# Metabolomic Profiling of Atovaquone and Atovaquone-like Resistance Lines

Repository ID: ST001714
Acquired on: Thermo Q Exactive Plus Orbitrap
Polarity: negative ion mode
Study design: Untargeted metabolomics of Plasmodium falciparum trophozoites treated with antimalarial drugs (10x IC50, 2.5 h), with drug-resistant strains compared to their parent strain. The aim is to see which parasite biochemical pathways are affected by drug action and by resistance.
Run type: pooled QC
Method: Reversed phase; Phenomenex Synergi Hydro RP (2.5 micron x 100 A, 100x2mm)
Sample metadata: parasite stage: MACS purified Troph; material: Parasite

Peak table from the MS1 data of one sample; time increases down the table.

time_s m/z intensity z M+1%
898 191.092 1.2e5 - -
898 160.098 1.0e5 - -
898 397.449 8.9e4 - -
899 362.929 3.0e5 - -
899 117.929 2.0e5 - -
899 202.072 1.5e5 - -
899 241.279 6.0e5 - -
899 732.121 4.6e5 1 20
899 143.071 3.7e5 - -
899 115.076 3.4e5 - -
899 176.936 3.3e5 - -
899 116.921 2.8e5 - -
899 349.890 2.2e5 - -
899 232.119 2.1e5 - -
899 421.681 1.7e5 - -
899 137.061 1.5e5 - -
899 688.331 1.5e5 - -
899 574.875 1.5e5 - -
899 148.964 1.1e5 - -
899 136.964 1.1e5 - -
899 117.919 8.7e4 - -
899 147.030 8.5e4 - -
900 175.061 4.8e5 1 11
900 468.224 2.6e5 1 30
900 181.014 1.9e5 - -
900 142.124 1.8e5 - -
900 158.925 1.2e5 - -
900 231.087 1.0e5 - -
900 432.996 9.8e4 - -
900 264.339 9.7e4 - -
900 616.005 1.7e5 - -
900 483.223 1.5e5 - -
900 430.114 9.9e4 - -
900 571.079 8.8e4 - -
901 395.102 5.6e5 1 15
901 458.248 2.3e5 - -
901 213.964 2.0e5 - -
901 264.876 1.3e5 - -
901 564.097 1.2e5 - -
901 585.076 4.0e5 1 25
901 299.138 3.4e5 - -
901 213.077 1.4e5 - -
901 264.900 1.1e5 - -
902 395.111 3.2e5 1 22
902 401.182 2.0e5 1 20
902 265.007 1.3e5 - -
902 638.031 1.2e5 - -
902 264.990 1.1e5 - -
903 563.094 5.4e5 - -
903 264.909 3.7e5 - -
903 363.143 2.2e5 1 24
903 579.185 1.9e5 2 61
903 288.975 1.5e5 - -
903 387.130 5.2e5 1 21
903 439.159 3.4e5 1 21
903 179.471 2.7e5 - -
903 323.131 2.5e5 - -
903 512.323 1.8e5 - -
903 164.035 1.7e5 - -
903 599.305 1.3e5 - -
903 400.412 1.2e5 - -
903 113.926 1.1e5 - -
903 325.126 1.1e5 - -
903 357.087 1.1e5 - -
903 462.177 1.0e5 - -
903 513.326 9.9e4 - -
904 129.092 5.0e5 1 7
904 397.060 4.7e5 1 17
904 153.103 3.0e5 - -
904 344.136 2.0e5 - -
904 654.904 1.6e5 - -
904 471.224 1.4e5 - -
904 142.087 1.1e5 - -
904 471.215 1.0e5 - -
904 504.943 5.2e5 - -
904 157.051 3.0e5 - -
904 520.609 2.3e5 2 47
904 655.298 1.4e5 1 42
904 770.904 1.2e5 - -
904 308.978 1.0e5 - -
904 410.927 8.7e4 - -
905 539.119 4.2e5 2 38
906 371.538 6.1e5 2 33
906 199.061 1.5e5 - -
906 240.977 6.2e5 - -
906 469.208 3.5e5 1 29
906 784.151 2.6e5 1 29
906 199.969 2.4e5 - -
906 950.130 1.4e5 1 35
906 580.929 1.4e5 - -
906 803.086 1.3e5 - -
907 400.945 6.5e5 1 7
907 429.086 2.8e5 - -
907 550.632 1.9e5 2 43
907 508.977 1.3e5 - -
907 771.948 5.0e5 1 15
907 335.099 3.8e5 1 19
907 989.957 1.9e5 1 26
907 250.121 1.3e5 - -
907 193.968 9.9e4 - -
908 303.192 3.7e5 - -
908 982.312 2.4e5 1 47
908 308.138 1.7e5 - -
908 115.004 1.4e5 - -
908 305.160 9.9e4 - -
908 418.955 9.8e4 - -
908 603.261 5.3e5 1 29
908 401.562 3.6e5 - -
908 272.161 2.7e5 1 10
908 973.157 2.3e5 1 28
908 603.956 2.0e5 - -
908 258.135 1.7e5 - -
908 238.892 1.7e5 - -
908 602.265 1.4e5 - -
908 442.017 1.3e5 - -
908 117.019 1.2e5 - -
908 826.113 1.1e5 - -
908 155.127 1.1e5 - -
910 684.171 2.4e5 1 22
910 200.093 2.3e5 - -
910 316.249 1.4e5 - -
910 528.237 1.4e5 2 56
910 723.193 1.4e5 - -
910 402.063 1.1e5 - -
910 450.152 9.5e4 - -
911 238.072 2.6e5 - -
911 158.923 2.4e5 - -
911 397.168 1.6e5 - -
911 270.207 3.8e5 1 17
911 214.109 1.6e5 - -
912 227.129 2.6e5 - -
912 296.223 1.2e5 - -
912 252.992 1.0e5 - -
912 286.166 2.4e5 - -
912 259.166 1.4e5 - -
912 215.176 1.0e5 - -
913 195.150 4.8e5 1 13
913 296.187 2.2e5 1 19
913 244.192 1.9e5 - -
913 260.150 1.9e5 - -
913 707.199 1.7e5 - -
913 282.207 1.6e5 - -
913 357.276 1.4e5 - -
913 618.086 1.3e5 - -
913 138.092 1.1e5 - -
913 284.223 1.1e5 - -
913 301.250 9.4e4 - -
913 739.204 9.3e4 - -
913 299.234 9.1e4 - -
914 287.198 2.3e5 - -
914 415.354 2.1e5 1 28
914 212.093 1.3e5 - -
914 407.204 1.2e5 - -
914 273.182 1.0e5 - -
915 234.970 9.1e4 - -
915 188.129 8.8e4 - -
915 617.585 2.3e5 1 16
915 225.113 2.0e5 1 17
915 401.016 1.7e5 - -
915 397.307 1.2e5 1 27
915 201.113 8.6e4 - -
916 187.061 4.1e5 1 9
916 230.140 2.7e5 - -
916 276.199 1.7e5 - -
916 302.161 1.5e5 - -
916 200.166 1.3e5 - -
916 282.148 1.2e5 - -
916 406.281 9.6e4 - -
916 318.192 9.2e4 - -
917 199.098 6.5e5 1 11
917 141.092 5.0e5 - -
917 215.185 3.0e5 - -
917 411.396 2.1e5 - -
917 266.134 1.9e5 - -
917 181.087 1.6e5 - -
917 191.092 1.3e5 - -
917 241.085 1.1e5 - -
917 395.149 9.4e4 - -
917 258.207 9.4e4 - -
917 213.113 9.0e4 - -
917 316.213 2.7e5 1 19
917 203.093 1.8e5 - -
917 212.129 1.1e5 - -
917 265.140 8.7e4 - -
918 388.271 3.5e5 1 20
918 374.255 1.8e5 1 27
918 240.124 1.7e5 - -
918 297.218 1.2e5 - -
918 515.406 1.1e5 1 41
918 820.131 1.0e5 - -
919 264.137 6.1e5 - -
919 332.208 1.9e5 - -
919 125.097 1.4e5 - -
919 215.056 1.4e5 - -
920 169.087 4.3e5 - -
920 113.097 2.0e5 - -
920 349.106 1.4e5 - -
920 289.093 1.4e5 - -
920 314.234 1.3e5 - -
920 254.067 5.7e5 1 10
